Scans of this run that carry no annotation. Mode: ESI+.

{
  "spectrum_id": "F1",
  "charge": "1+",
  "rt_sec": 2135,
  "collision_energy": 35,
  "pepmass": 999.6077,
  "data": [[870.5404, 100], [983.4944, 53], [971.5391, 35], [984.4919, 34], [869.6371, 25], [852.4618, 17], [647.3096, 16], [966.3884, 14], [733.4739, 10], [824.4924, 9], [664.5446, 9], [386.2465, 8], [985.5659, 7], [387.2839, 7], [734.4949, 7], [871.7118, 5], [957.2349, 5], [663.4569, 5]]
}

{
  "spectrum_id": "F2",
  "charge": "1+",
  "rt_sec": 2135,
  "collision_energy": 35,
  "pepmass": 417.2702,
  "data": [[399.3203, 100], [199.0299, 90], [371.2817, 80], [286.3475, 73], [298.0975, 69], [247.1502, 60], [400.2302, 55], [367.9983, 46], [246.3072, 43], [302.2567, 42], [352.9817, 38], [408.4340, 34], [304.3069, 28], [381.9930, 25], [398.6546, 25], [391.7744, 24], [156.0577, 23], [269.2758, 22]]
}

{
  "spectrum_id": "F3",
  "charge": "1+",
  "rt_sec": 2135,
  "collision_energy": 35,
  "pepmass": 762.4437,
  "data": [[671.8964, 100], [704.9357, 47], [657.9427, 41], [647.4179, 37], [744.8554, 33], [753.4479, 32], [680.9426, 27], [663.4192, 27], [693.5584, 25], [694.3503, 21], [640.4468, 19], [649.4147, 17], [426.3841, 16], [648.6122, 15], [700.7125, 14], [501.8432, 14], [650.2916, 14], [672.7505, 11]]
}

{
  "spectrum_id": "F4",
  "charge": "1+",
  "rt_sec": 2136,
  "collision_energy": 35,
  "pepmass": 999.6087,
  "data": [[869.4719, 100], [970.5509, 29], [982.4806, 28], [663.3531, 18], [851.4946, 16], [733.4410, 13], [386.3492, 10], [983.2853, 8], [483.4423, 8], [981.5691, 8], [532.2819, 8], [971.6376, 7], [823.7552, 7], [833.5103, 7], [625.3500, 6], [384.3080, 6], [285.0970, 6], [966.8661, 6]]
}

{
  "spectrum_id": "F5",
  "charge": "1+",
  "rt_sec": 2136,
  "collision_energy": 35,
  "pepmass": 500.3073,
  "data": [[218.0753, 100], [217.0910, 94], [219.1791, 66], [484.2740, 32], [318.2733, 21], [317.2294, 20], [492.9117, 10], [316.1125, 9], [485.4068, 7], [361.2517, 7], [458.4904, 6], [389.2612, 6], [400.4358, 5], [286.1671, 5], [436.3455, 4], [198.9250, 4], [272.1341, 4], [299.2644, 4]]
}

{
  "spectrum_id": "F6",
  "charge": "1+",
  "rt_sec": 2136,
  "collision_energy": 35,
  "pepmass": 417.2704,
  "data": [[399.2229, 100], [298.2291, 52], [199.1343, 22], [286.2744, 22], [400.1996, 20], [371.2875, 19], [233.2267, 19], [398.3713, 17], [320.1822, 14], [228.8357, 11], [372.4082, 11], [246.2476, 11], [405.1844, 10], [411.0506, 10], [247.1123, 10], [408.1379, 9], [368.1675, 8], [253.2498, 7]]
}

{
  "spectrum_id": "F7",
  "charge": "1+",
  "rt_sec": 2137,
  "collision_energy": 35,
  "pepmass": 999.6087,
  "data": [[870.5465, 100], [983.4299, 65], [971.4907, 43], [984.5704, 33], [869.6062, 29], [852.4658, 21], [386.3527, 19], [851.6399, 12], [824.6365, 12], [733.5198, 12], [758.5056, 9], [965.3558, 9], [509.3272, 9], [775.3507, 8], [647.4102, 8], [387.3083, 8], [871.6863, 8], [972.6509, 7]]
}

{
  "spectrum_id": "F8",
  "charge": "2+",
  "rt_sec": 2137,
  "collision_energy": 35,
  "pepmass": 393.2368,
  "data": [[294.2659, 100], [228.1414, 49], [212.1024, 41], [227.0611, 39], [211.0184, 34], [587.5391, 31], [261.1355, 27], [475.3327, 16], [199.0189, 15], [375.2700, 12], [383.8734, 12], [183.9895, 10], [182.9887, 10], [280.1574, 7], [387.0061, 7], [200.0889, 6], [296.2521, 6], [278.0445, 5]]
}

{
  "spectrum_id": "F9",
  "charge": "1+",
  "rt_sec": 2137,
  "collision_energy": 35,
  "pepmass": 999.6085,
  "data": [[869.3806, 100], [983.5730, 71], [851.4269, 56], [403.3848, 56], [663.2220, 44], [289.2618, 33], [387.0184, 31], [963.9043, 29], [990.1121, 27], [970.7230, 26], [669.6108, 23], [844.6309, 22], [982.6512, 21], [758.4434, 20], [532.3120, 19], [853.4448, 18], [839.2872, 18], [382.2938, 18]]
}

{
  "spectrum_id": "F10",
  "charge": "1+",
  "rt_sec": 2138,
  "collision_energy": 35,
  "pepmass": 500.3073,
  "data": [[217.0598, 100], [218.0959, 86], [219.0807, 58], [484.4190, 25], [318.2445, 14], [317.1012, 12], [316.2048, 8], [483.4040, 7], [355.1517, 6], [493.4949, 4], [382.3702, 4], [200.0683, 3], [383.3760, 3], [285.0802, 3], [485.3206, 3], [389.3155, 3], [369.1319, 3], [436.2582, 3]]
}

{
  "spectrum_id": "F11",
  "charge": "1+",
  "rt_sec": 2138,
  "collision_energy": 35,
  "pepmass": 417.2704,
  "data": [[399.2794, 100], [298.1573, 40], [199.0990, 27], [233.1399, 25], [286.1830, 23], [381.7946, 22], [398.4341, 17], [247.2300, 15], [400.2472, 14], [371.3159, 13], [228.7852, 10], [372.3533, 8], [246.1507, 8], [302.3774, 7], [285.1322, 7], [277.1192, 6], [270.2907, 6], [405.2389, 5]]
}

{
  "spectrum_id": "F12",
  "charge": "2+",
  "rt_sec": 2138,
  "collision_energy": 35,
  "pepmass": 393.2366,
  "data": [[294.2170, 100], [587.4407, 31], [228.1281, 9], [199.0436, 8], [261.1030, 7], [211.0110, 7], [212.1087, 7], [227.0762, 7], [375.1515, 5], [183.1127, 4], [384.0168, 3], [278.1756, 3], [475.2922, 2], [184.1889, 2], [171.1630, 2], [295.1089, 2], [490.5185, 2], [280.3194, 2]]
}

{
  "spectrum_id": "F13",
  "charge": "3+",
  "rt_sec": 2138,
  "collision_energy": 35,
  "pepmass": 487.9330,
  "data": [[426.7307, 100], [639.5928, 71], [399.1805, 26], [470.2937, 18], [246.0844, 11], [357.1271, 10], [371.2194, 9], [471.3436, 6], [262.2024, 4], [442.2088, 4], [201.2004, 4], [318.1665, 3], [228.9832, 3], [342.3740, 2], [443.2995, 2], [244.1500, 2], [185.0062, 2], [326.1644, 2]]
}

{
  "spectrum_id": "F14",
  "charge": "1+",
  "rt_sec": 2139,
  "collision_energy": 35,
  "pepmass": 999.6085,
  "data": [[869.3998, 100], [982.4989, 47], [983.5945, 34], [970.4762, 31], [733.4760, 25], [851.5608, 24], [508.2071, 23], [663.4629, 21], [626.1934, 16], [646.4152, 15], [386.3104, 13], [823.5750, 11], [858.6339, 11], [835.2344, 10], [750.3624, 8], [836.8757, 8], [469.0944, 8], [870.6542, 8]]
}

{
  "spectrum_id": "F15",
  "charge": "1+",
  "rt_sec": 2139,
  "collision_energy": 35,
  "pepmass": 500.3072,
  "data": [[217.0453, 100], [218.1241, 76], [219.1355, 45], [484.3480, 38], [389.2928, 22], [318.2613, 20], [316.2185, 14], [493.2154, 12], [383.0568, 8], [317.1243, 7], [200.1084, 7], [485.3472, 5], [427.1913, 4], [354.0567, 4], [371.2672, 4], [245.1618, 4], [337.9417, 4], [261.2261, 4]]
}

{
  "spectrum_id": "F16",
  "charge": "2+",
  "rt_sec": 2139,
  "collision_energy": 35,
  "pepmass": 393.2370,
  "data": [[294.2002, 100], [587.4243, 33], [199.0275, 8], [227.0364, 7], [211.0110, 6], [212.0086, 6], [228.1119, 5], [261.0937, 4], [490.4005, 3], [475.6949, 3], [384.0163, 2], [170.9884, 2], [200.1709, 2], [375.1834, 2], [295.2664, 2], [296.2086, 2], [183.1229, 2], [247.1369, 1]]
}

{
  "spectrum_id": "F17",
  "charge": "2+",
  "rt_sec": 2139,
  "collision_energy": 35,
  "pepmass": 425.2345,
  "data": [[326.2135, 100], [651.5174, 42], [199.0031, 11], [637.5764, 6], [213.1775, 4], [327.3797, 3], [365.1640, 3], [171.1937, 2], [533.7850, 2], [263.1506, 2], [407.4845, 2], [390.3477, 2], [416.4041, 2], [379.3773, 1], [363.3452, 1], [386.9616, 1], [415.7504, 1], [569.2513, 1]]
}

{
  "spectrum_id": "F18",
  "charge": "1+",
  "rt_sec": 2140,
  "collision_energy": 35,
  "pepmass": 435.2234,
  "data": [[288.3421, 100], [418.4217, 90], [425.7730, 66], [417.2784, 56], [287.2605, 54], [426.7111, 43], [357.7931, 39], [253.2787, 30], [270.1776, 29], [427.8186, 23], [185.1113, 22], [369.4560, 22], [242.1775, 21], [269.1915, 19], [261.3221, 17], [414.4501, 16], [157.1626, 15], [389.3348, 15]]
}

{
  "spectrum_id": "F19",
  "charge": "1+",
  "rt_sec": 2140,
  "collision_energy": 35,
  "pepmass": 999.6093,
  "data": [[869.5854, 100], [982.5769, 47], [983.6404, 38], [870.5924, 23], [970.5923, 21], [816.4006, 12], [386.4286, 11], [508.4697, 11], [851.5834, 10], [646.5753, 10], [663.5050, 9], [545.4115, 8], [866.6560, 8], [966.2736, 8], [689.2901, 7], [956.5842, 7], [741.7667, 7], [339.3840, 6]]
}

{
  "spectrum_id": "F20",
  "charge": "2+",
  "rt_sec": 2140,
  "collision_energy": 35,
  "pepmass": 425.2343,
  "data": [[326.2030, 100], [651.4434, 40], [199.0721, 8], [637.3444, 4], [415.9049, 3], [365.2554, 3], [326.9073, 2], [407.3614, 2], [213.0983, 2], [570.9559, 1], [586.3730, 1], [522.7230, 1], [170.9481, 1], [319.3743, 1]]
}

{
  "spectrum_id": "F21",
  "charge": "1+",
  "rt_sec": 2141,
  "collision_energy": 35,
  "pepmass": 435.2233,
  "data": [[426.0085, 100], [417.4226, 70], [288.2537, 54], [428.8503, 48], [400.4598, 39], [302.2032, 31], [242.2130, 26], [253.1093, 25], [399.6792, 25], [418.8466, 21], [293.3379, 21], [270.1978, 21], [414.2050, 21], [304.2568, 21], [407.0989, 19], [183.0133, 19], [251.2394, 15], [272.2797, 15]]
}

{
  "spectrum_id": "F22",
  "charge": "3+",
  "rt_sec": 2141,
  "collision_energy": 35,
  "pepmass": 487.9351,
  "data": [[399.1414, 100], [470.2741, 45], [371.1598, 32], [639.5561, 29], [426.7391, 26], [357.1112, 24], [557.3313, 18], [469.3135, 16], [201.0779, 14], [246.2110, 12], [228.8899, 12], [471.2212, 11], [318.2149, 10], [286.1019, 10], [228.1135, 8], [326.1363, 6], [443.3615, 6], [353.0911, 6]]
}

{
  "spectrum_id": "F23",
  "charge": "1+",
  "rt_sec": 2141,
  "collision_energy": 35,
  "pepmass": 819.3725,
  "data": [[670.2278, 100], [652.2626, 82], [688.2856, 78], [571.3524, 27], [484.2264, 25], [801.3609, 25], [783.3133, 24], [553.1868, 23], [589.2385, 12], [561.3361, 11], [624.2934, 9], [800.5341, 9], [541.2598, 8], [523.1500, 7], [412.2065, 6], [642.3861, 6], [634.3641, 6], [466.2681, 5]]
}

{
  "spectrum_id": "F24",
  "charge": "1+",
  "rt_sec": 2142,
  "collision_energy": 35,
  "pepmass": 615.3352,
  "data": [[431.2223, 100], [498.2700, 18], [597.3810, 9], [442.1208, 8], [480.2913, 4], [443.1205, 3], [314.1957, 3], [413.1788, 3], [596.4611, 2], [296.1614, 1], [329.1932, 1]]
}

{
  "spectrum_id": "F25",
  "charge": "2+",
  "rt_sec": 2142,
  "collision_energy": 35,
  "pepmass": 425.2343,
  "data": [[326.1947, 100], [651.4579, 33], [199.0667, 8], [415.7283, 4], [637.5006, 4], [365.3497, 2], [363.2729, 2], [406.7922, 2], [331.6508, 2], [170.9890, 1], [213.1823, 1], [490.6649, 1], [327.8417, 1]]
}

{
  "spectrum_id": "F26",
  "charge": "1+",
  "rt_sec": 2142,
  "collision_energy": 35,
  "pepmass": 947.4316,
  "data": [[929.5195, 100], [816.3267, 95], [798.3256, 90], [781.3207, 81], [682.3605, 42], [613.2443, 36], [780.4587, 28], [928.9134, 17], [681.7393, 17], [799.3769, 15], [912.4560, 15], [717.3852, 15], [700.2419, 14], [699.2859, 13], [595.2806, 12], [763.3801, 10], [561.3943, 8], [911.4445, 8]]
}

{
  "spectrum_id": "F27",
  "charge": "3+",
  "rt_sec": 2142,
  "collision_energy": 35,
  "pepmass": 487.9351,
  "data": [[426.7385, 100], [639.5037, 68], [399.2010, 29], [470.3067, 12], [371.2946, 12], [246.1929, 8], [557.3911, 6], [357.2676, 6], [201.1125, 4], [469.4119, 3], [471.2624, 3], [228.1635, 2], [318.1337, 2], [375.2255, 2], [184.9940, 2], [229.0662, 2], [341.1941, 2], [241.9810, 2]]
}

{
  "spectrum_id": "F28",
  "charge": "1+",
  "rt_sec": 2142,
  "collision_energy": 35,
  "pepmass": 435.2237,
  "data": [[417.3017, 100], [426.2252, 41], [418.4050, 40], [320.2296, 40], [270.0408, 23], [319.3024, 22], [296.1057, 22], [416.1716, 18], [228.9682, 18], [225.2777, 17], [429.0095, 13], [364.3982, 12], [230.2689, 10], [400.3410, 9], [305.3348, 8], [312.1204, 7], [217.0139, 5], [339.2677, 4]]
}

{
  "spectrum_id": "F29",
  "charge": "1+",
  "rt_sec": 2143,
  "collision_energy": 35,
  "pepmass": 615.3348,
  "data": [[431.2498, 100], [498.2963, 17], [597.3295, 9], [442.1852, 7], [480.2454, 5], [314.1788, 3], [413.2086, 2], [443.2634, 1], [596.6235, 1], [296.2365, 1]]
}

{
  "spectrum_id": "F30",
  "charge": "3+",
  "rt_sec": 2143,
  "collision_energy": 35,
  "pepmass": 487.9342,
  "data": [[426.7050, 100], [639.4890, 68], [399.2562, 18], [470.3421, 8], [371.3234, 5], [357.0650, 4], [246.2472, 4], [469.5468, 3], [557.3505, 2], [184.9747, 2], [201.1532, 2], [427.7164, 1], [478.5192, 1], [471.3180, 1], [442.2739, 1], [318.2744, 1], [242.2463, 1], [229.0374, 1]]
}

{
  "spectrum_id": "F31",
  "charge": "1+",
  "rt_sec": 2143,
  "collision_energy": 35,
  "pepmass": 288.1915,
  "data": [[156.9841, 100], [129.0078, 15], [270.1346, 12], [131.9947, 8], [243.2059, 4], [188.9520, 4], [278.8842, 2], [271.0794, 1]]
}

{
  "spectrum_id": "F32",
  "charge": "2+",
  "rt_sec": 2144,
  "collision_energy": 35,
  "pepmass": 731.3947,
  "data": [[639.6398, 100], [839.5290, 14], [630.7900, 5], [840.5551, 5], [513.5081, 5], [439.3145, 4], [1081.6052, 4], [557.1895, 3], [1277.7595, 3], [723.0141, 3], [605.6208, 2], [541.5125, 2], [615.4073, 2], [1278.7284, 2], [640.7845, 2], [1082.7024, 1], [648.9750, 1], [967.6958, 1]]
}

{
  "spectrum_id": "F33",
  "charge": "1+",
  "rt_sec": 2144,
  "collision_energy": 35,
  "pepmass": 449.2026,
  "data": [[430.3117, 100], [431.3291, 84], [187.0814, 54], [317.1221, 41], [416.6603, 25], [443.0253, 21], [315.9583, 20], [375.2938, 16], [400.0945, 15], [414.3625, 15], [439.7162, 14], [263.2171, 14], [226.9908, 13], [340.1164, 12], [320.3094, 11], [355.3871, 11], [412.3174, 11], [279.2018, 11]]
}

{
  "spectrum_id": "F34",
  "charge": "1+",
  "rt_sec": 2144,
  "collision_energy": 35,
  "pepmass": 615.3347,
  "data": [[431.2281, 100], [498.2435, 19], [597.3915, 6], [442.1376, 5], [480.2041, 4], [314.1164, 3], [413.2646, 3], [596.5218, 2], [443.2809, 1], [296.0818, 1]]
}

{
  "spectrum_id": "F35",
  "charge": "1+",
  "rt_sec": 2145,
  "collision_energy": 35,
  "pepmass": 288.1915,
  "data": [[156.9095, 100], [129.0449, 14], [270.0798, 9], [132.0789, 8], [243.1633, 6], [189.1244, 2], [225.0714, 1], [279.3091, 1]]
}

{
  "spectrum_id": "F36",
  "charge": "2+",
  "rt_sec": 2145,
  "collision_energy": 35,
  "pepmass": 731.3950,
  "data": [[639.6418, 100], [839.4957, 17], [631.0923, 7], [840.5095, 6], [513.4521, 4], [1081.6499, 4], [1277.7648, 4], [557.1402, 4], [439.2961, 3], [722.8096, 3], [967.7778, 3], [605.6693, 3], [541.3322, 2], [615.5881, 2], [1278.7441, 2], [713.4852, 2], [640.7213, 2], [613.5966, 1]]
}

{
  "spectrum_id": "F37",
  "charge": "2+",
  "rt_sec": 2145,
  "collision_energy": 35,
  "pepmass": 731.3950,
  "data": [[639.7123, 100], [839.5012, 16], [640.5975, 9], [840.5370, 8], [631.1798, 5], [513.5463, 5], [723.1580, 5], [1081.6349, 5], [439.3519, 4], [1277.7328, 3], [557.0729, 3], [967.5991, 3], [1278.7898, 2], [1082.6257, 2], [605.7076, 2], [541.4077, 2], [968.6648, 2], [713.6169, 1]]
}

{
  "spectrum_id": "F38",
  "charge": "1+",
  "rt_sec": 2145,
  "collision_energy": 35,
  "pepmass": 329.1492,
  "data": [[182.0111, 100], [119.9486, 95], [283.0324, 30], [311.0294, 12], [165.0596, 11], [312.1504, 7], [211.1534, 6], [229.1108, 5], [196.9562, 3], [135.9929, 3], [102.9472, 3], [319.7441, 1], [183.1785, 1], [215.1685, 1]]
}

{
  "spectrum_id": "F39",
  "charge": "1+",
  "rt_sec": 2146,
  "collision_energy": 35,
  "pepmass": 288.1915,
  "data": [[156.9139, 100], [128.9990, 16], [270.1261, 11], [132.0746, 8], [225.0096, 3], [189.0075, 2], [242.7282, 1]]
}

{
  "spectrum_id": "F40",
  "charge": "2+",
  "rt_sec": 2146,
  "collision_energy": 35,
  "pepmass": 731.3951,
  "data": [[639.6371, 100], [839.5065, 17], [840.5610, 6], [630.6677, 5], [439.4058, 4], [1081.7253, 3], [723.2893, 3], [1277.7086, 3], [967.7248, 3], [722.4617, 3], [513.4470, 3], [556.9117, 2], [631.4623, 2], [1082.6493, 2], [1278.8052, 2], [713.4011, 2], [640.6098, 2], [605.6156, 2]]
}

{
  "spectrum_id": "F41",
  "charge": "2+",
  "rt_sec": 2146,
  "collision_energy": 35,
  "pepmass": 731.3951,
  "data": [[639.7006, 100], [839.5236, 15], [640.6027, 10], [840.5292, 7], [630.7844, 7], [513.6052, 7], [1081.6245, 4], [439.3039, 4], [723.1818, 4], [1277.7335, 3], [722.4788, 3], [557.0620, 2], [967.6475, 2], [1082.6514, 2], [541.5623, 2], [631.6033, 1], [1278.8081, 1], [605.3008, 1]]
}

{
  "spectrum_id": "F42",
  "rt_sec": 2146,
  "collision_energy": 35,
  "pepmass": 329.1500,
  "data": [[182.0653, 100], [119.9704, 90], [283.2162, 35], [311.0425, 13], [164.9861, 11], [312.2657, 7], [229.2579, 6], [136.0592, 5], [211.0287, 4], [197.0089, 4], [214.9442, 2], [213.0558, 2], [319.8053, 2], [102.9330, 2], [244.1639, 2], [322.9335, 1], [315.3508, 1], [211.8746, 1]]
}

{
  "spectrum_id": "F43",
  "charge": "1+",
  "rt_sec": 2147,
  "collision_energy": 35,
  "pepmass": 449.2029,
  "data": [[430.3210, 100], [431.3512, 86], [187.2065, 69], [317.1209, 27], [244.0807, 23], [412.2801, 22], [359.1228, 21], [279.2904, 20], [316.1834, 19], [245.1305, 15], [360.2178, 11], [374.0773, 10], [349.0178, 10], [321.3421, 10], [336.1436, 9], [383.7355, 9], [299.1944, 9], [399.1578, 9]]
}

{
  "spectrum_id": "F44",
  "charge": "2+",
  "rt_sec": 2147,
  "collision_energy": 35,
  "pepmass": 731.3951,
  "data": [[639.4542, 100], [640.0923, 75], [839.5037, 25], [840.5659, 10], [630.8309, 8], [1081.6599, 7], [722.7592, 7], [605.5861, 6], [439.3166, 6], [513.5795, 5], [557.0813, 5], [1277.7113, 5], [1278.7500, 4], [541.6257, 3], [967.6260, 3], [631.5778, 3], [1082.6405, 2], [596.2079, 2]]
}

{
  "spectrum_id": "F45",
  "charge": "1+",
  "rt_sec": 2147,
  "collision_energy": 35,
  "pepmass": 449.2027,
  "data": [[431.3383, 100], [187.0620, 88], [430.2943, 28], [403.3348, 14], [360.2864, 12], [439.3916, 11], [412.1640, 10], [279.0246, 10], [316.2227, 10], [227.2308, 9], [332.2485, 8], [397.3509, 8], [336.3754, 8], [359.3936, 7], [284.1615, 7], [317.2838, 6], [425.3582, 5], [266.8164, 5]]
}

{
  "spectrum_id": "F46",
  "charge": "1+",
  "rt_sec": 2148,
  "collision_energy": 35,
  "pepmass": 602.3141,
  "data": [[584.3841, 100], [454.2194, 65], [471.3412, 48], [426.2018, 47], [355.0575, 14], [567.4062, 14], [583.7006, 13], [585.2886, 13], [416.4001, 4], [566.6860, 3], [573.0566, 3], [325.1013, 3], [558.5857, 2], [592.7214, 2], [417.2902, 2], [297.1671, 2], [372.2479, 2], [562.9556, 2]]
}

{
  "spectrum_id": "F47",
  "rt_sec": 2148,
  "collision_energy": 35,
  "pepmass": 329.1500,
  "data": [[182.0326, 100], [119.9285, 87], [283.1120, 38], [311.0492, 15], [164.9954, 12], [312.1441, 9], [211.0279, 5], [229.1370, 5], [215.2101, 4], [103.0395, 3], [136.1174, 3], [197.0556, 3], [319.9446, 2], [306.1344, 1], [244.0440, 1], [300.9863, 1], [212.2337, 1]]
}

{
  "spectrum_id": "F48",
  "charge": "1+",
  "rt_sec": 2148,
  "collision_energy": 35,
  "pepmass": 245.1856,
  "data": [[86.0135, 100], [199.0478, 43], [227.0957, 39], [131.9318, 13], [216.8142, 3]]
}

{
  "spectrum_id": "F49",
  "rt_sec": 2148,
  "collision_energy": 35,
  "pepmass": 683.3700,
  "data": [[454.3237, 100], [568.3420, 85], [551.4257, 41], [550.4603, 31], [436.2759, 20], [426.2460, 9], [337.1940, 7], [666.4767, 7], [358.2757, 6], [355.2664, 6], [539.4359, 5], [409.2960, 4], [607.4438, 3], [381.2535, 3], [523.4185, 2], [533.5100, 2], [665.4150, 2], [522.7396, 2]]
}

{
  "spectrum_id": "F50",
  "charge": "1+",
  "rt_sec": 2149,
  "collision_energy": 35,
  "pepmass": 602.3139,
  "data": [[584.3560, 100], [454.3438, 68], [426.1857, 55], [471.2224, 46], [453.7005, 37], [585.2670, 18], [355.2132, 14], [567.2384, 11], [325.0678, 4], [572.3790, 3], [372.2215, 3], [416.3768, 3], [592.4783, 2], [436.1863, 2], [258.1398, 2], [315.2856, 2], [589.6931, 2], [593.8152, 2]]
}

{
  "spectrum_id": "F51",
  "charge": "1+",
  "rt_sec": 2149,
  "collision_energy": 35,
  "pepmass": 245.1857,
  "data": [[85.8888, 100], [199.0226, 56], [227.1028, 44], [131.9719, 17]]
}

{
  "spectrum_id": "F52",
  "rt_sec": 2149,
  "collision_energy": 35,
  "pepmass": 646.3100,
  "data": [[515.2208, 100], [628.3690, 32], [416.1638, 23], [497.3778, 21], [498.2294, 20], [487.3055, 14], [611.2958, 8], [480.2968, 7], [470.3035, 6], [629.3365, 6], [627.4225, 5], [383.2164, 4], [496.5878, 4], [610.3127, 4], [462.3000, 4], [398.2543, 3], [479.2089, 3], [410.1324, 3]]
}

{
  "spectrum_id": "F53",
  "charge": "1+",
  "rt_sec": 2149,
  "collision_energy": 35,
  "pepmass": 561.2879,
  "data": [[412.1215, 100], [394.1088, 64], [430.1281, 56], [543.1779, 41], [525.2264, 22], [366.1448, 14], [384.1779, 8], [402.2399, 6], [331.2034, 6], [313.1432, 6], [395.0669, 4], [295.0780, 4], [355.1416, 4], [552.6099, 3], [551.6595, 3], [507.2110, 3], [444.3171, 2], [548.7854, 2]]
}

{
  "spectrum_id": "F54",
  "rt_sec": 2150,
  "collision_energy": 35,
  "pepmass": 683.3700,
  "data": [[454.2572, 100], [568.3281, 97], [551.3310, 45], [550.3809, 31], [436.2450, 16], [666.3637, 10], [426.2827, 9], [337.1309, 6], [409.2855, 6], [355.1882, 5], [539.3284, 4], [358.2761, 4], [523.2657, 4], [533.3194, 3], [665.3104, 3], [381.2346, 2], [644.9747, 2], [540.4504, 2]]
}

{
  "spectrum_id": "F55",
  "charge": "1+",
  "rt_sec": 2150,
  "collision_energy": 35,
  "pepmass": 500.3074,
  "data": [[217.0926, 100], [316.2095, 15], [482.3924, 11], [245.1494, 4], [286.2540, 3], [284.0228, 3], [381.3261, 3], [172.9605, 3], [199.0761, 3], [491.1175, 2], [464.6963, 2], [481.6651, 2], [239.1558, 2], [425.3586, 2], [408.2090, 2], [187.1067, 1], [387.4291, 1]]
}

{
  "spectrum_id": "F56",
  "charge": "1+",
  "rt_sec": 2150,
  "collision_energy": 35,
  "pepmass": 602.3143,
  "data": [[584.4059, 100], [454.1758, 71], [426.1954, 50], [471.2309, 49], [453.4661, 18], [585.3373, 15], [355.2092, 14], [567.3000, 9], [583.7495, 8], [566.6937, 4], [372.2874, 3], [436.2555, 2], [443.2452, 2], [315.1019, 2], [325.1664, 2], [593.2060, 2], [486.3407, 2], [343.0426, 2]]
}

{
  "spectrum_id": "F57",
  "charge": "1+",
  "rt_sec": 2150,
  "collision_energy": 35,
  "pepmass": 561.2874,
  "data": [[412.1265, 100], [394.1162, 71], [430.2150, 57], [543.1401, 46], [366.1529, 16], [525.4542, 16], [384.2452, 11], [313.1566, 7], [331.1050, 7], [524.7980, 7], [355.2418, 5], [402.3303, 5], [429.2563, 4], [395.0972, 4], [497.3279, 3], [295.1541, 3], [413.2517, 3], [552.5776, 3]]
}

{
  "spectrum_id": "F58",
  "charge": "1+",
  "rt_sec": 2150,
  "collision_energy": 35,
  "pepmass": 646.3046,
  "data": [[515.2246, 100], [628.4070, 32], [416.1552, 24], [498.2019, 23], [497.2371, 20], [487.2499, 19], [480.2856, 9], [470.2854, 8], [629.4090, 7], [611.3041, 7], [610.5107, 5], [462.4075, 5], [627.6088, 4], [398.2666, 4], [383.0978, 4], [541.2930, 3], [479.2984, 3], [410.0827, 3]]
}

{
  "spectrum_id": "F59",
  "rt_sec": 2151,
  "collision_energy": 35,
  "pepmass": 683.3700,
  "data": [[454.2775, 100], [568.3234, 100], [551.4276, 44], [550.4373, 37], [436.2347, 18], [426.3348, 9], [666.4675, 9], [337.1633, 8], [409.1929, 7], [358.2188, 6], [539.3460, 6], [355.1843, 5], [533.2925, 4], [523.3874, 4], [381.3481, 3], [644.7059, 2], [665.5566, 2], [522.6837, 2]]
}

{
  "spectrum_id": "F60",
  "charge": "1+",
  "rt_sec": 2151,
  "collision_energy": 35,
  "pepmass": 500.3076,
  "data": [[217.0995, 100], [482.2101, 15], [316.1905, 15], [393.6511, 6], [387.4106, 5], [245.0412, 5], [284.0934, 4], [490.8996, 4], [286.2602, 3], [199.0430, 3], [270.1751, 3], [381.2580, 3], [253.2439, 2], [173.0475, 2], [425.4528, 2], [369.0880, 2], [239.2021, 2], [482.9852, 1]]
}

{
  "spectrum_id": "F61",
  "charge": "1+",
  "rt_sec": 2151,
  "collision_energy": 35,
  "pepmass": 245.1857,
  "data": [[86.0000, 100], [199.0680, 38], [227.0854, 32], [132.0369, 14]]
}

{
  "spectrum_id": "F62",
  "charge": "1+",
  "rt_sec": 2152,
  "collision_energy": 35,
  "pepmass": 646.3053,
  "data": [[515.2051, 100], [628.4382, 27], [498.3322, 23], [497.1527, 23], [416.1926, 22], [487.2974, 16], [480.2476, 9], [470.3140, 7], [629.2850, 7], [627.8044, 7], [611.3361, 7], [383.1823, 5], [462.2330, 4], [541.4819, 4], [399.2999, 3], [469.2706, 3], [610.3961, 3], [598.4200, 3]]
}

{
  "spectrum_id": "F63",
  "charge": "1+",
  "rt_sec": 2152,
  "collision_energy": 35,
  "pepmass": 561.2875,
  "data": [[412.1538, 100], [394.1425, 70], [430.1953, 62], [543.3244, 30], [525.3937, 19], [366.1408, 15], [542.6224, 11], [384.1642, 9], [331.1852, 7], [313.2105, 5], [402.2620, 4], [428.9732, 4], [524.7866, 4], [355.1139, 3], [455.2881, 3], [497.5632, 3], [551.6107, 3], [552.5734, 3]]
}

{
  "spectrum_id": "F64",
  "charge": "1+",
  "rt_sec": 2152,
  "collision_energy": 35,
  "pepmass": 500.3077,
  "data": [[217.1431, 100], [316.1814, 18], [482.3402, 11], [245.0933, 7], [393.2310, 6], [286.1484, 6], [394.0488, 4], [253.2464, 3], [381.1028, 3], [490.8196, 2], [483.5138, 2], [352.2322, 2], [198.9852, 2], [246.2382, 2], [486.5263, 2], [270.2350, 2], [385.3059, 1], [369.2319, 1]]
}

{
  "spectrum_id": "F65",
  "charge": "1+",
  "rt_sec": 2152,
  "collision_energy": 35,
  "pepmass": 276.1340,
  "data": [[204.9635, 100], [258.0770, 23], [230.1935, 7], [188.1168, 5], [187.0777, 2]]
}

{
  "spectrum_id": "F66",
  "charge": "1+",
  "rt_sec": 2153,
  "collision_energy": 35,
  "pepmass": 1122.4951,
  "data": [[1033.5266, 100], [1015.4514, 65], [1104.4961, 42], [934.4448, 38], [1016.4695, 36], [916.3964, 32], [720.3391, 26], [738.3953, 24], [998.4746, 18], [703.3225, 18], [917.4542, 15], [721.2534, 13], [1105.3950, 12], [997.4653, 11], [899.4662, 11], [637.2616, 9], [1005.5267, 8], [989.4923, 7]]
}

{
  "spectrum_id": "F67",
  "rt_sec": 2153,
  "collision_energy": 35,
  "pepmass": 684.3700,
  "data": [[454.2881, 100], [568.3246, 87], [551.3127, 45], [550.3917, 24], [569.3393, 19], [455.3376, 18], [552.3984, 14], [436.2867, 14], [666.4605, 8], [358.2353, 8], [426.4420, 6], [337.0858, 6], [355.2164, 5], [409.3066, 5], [539.4738, 5], [665.7301, 4], [437.3520, 4], [667.5003, 3]]
}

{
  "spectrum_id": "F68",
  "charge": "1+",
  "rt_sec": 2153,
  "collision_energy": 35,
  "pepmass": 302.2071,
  "data": [[171.0027, 100], [142.9479, 15], [184.9859, 8], [284.0618, 7], [256.0757, 3], [278.9514, 2], [157.1356, 2], [244.9987, 1], [292.9072, 1], [132.1311, 1], [239.3040, 1]]
}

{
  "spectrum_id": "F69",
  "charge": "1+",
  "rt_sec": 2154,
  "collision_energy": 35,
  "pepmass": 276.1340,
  "data": [[204.9811, 100], [258.0795, 24], [230.1240, 8], [188.1104, 4], [187.0704, 2]]
}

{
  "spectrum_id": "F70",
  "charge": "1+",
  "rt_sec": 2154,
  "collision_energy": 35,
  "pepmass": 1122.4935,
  "data": [[1033.4534, 100], [1015.4304, 54], [1104.4921, 40], [1016.4265, 35], [720.2430, 31], [934.3959, 28], [916.4728, 26], [738.3927, 26], [721.3513, 15], [703.2821, 13], [998.5049, 12], [917.5092, 9], [899.4010, 9], [1105.4791, 9], [997.3799, 8], [637.3806, 8], [675.2419, 7], [989.3406, 7]]
}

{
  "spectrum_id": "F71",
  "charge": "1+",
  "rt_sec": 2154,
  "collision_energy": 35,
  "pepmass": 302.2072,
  "data": [[171.0189, 100], [143.0693, 13], [184.9966, 6], [284.0040, 5], [256.2583, 2], [131.8473, 2], [166.1417, 1], [156.9617, 1], [202.9932, 1]]
}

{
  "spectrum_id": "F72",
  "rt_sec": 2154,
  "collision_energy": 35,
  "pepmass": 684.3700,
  "data": [[454.2807, 100], [568.3822, 95], [551.3907, 47], [550.4467, 26], [455.3855, 25], [569.3719, 25], [358.1850, 16], [552.3671, 15], [436.2775, 14], [666.4061, 11], [426.2950, 9], [337.0827, 6], [409.3726, 5], [539.4233, 4], [437.3135, 4], [355.1902, 4], [665.4195, 3], [540.3489, 3]]
}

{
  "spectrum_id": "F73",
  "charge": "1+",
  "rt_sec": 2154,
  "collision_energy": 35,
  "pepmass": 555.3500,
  "data": [[244.1925, 100], [343.1728, 20], [537.4401, 5], [545.6715, 5], [546.3704, 3], [227.0556, 3], [538.4018, 3], [536.6349, 2], [467.8582, 2], [409.1210, 2], [489.7299, 2], [326.3018, 2], [442.2593, 1], [508.7155, 1], [440.2544, 1], [541.6390, 1], [453.9568, 1], [518.4091, 1]]
}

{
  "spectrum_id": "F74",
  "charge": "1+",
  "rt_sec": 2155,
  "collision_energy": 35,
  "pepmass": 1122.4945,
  "data": [[1033.4384, 100], [1015.4375, 56], [1104.4418, 42], [934.4169, 35], [1016.4602, 34], [738.3575, 32], [720.2999, 31], [916.3678, 28], [721.3228, 20], [917.3927, 16], [998.4590, 16], [703.2672, 15], [637.3523, 10], [899.5229, 10], [1105.4242, 9], [997.5305, 9], [817.3376, 7], [989.4789, 7]]
}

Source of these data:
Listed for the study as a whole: food metagenome, blank sample
Instrument: LTQ-FT (Thermo Fisher Scientific)
Sample: food: Natto; organism: food metagenome
Study: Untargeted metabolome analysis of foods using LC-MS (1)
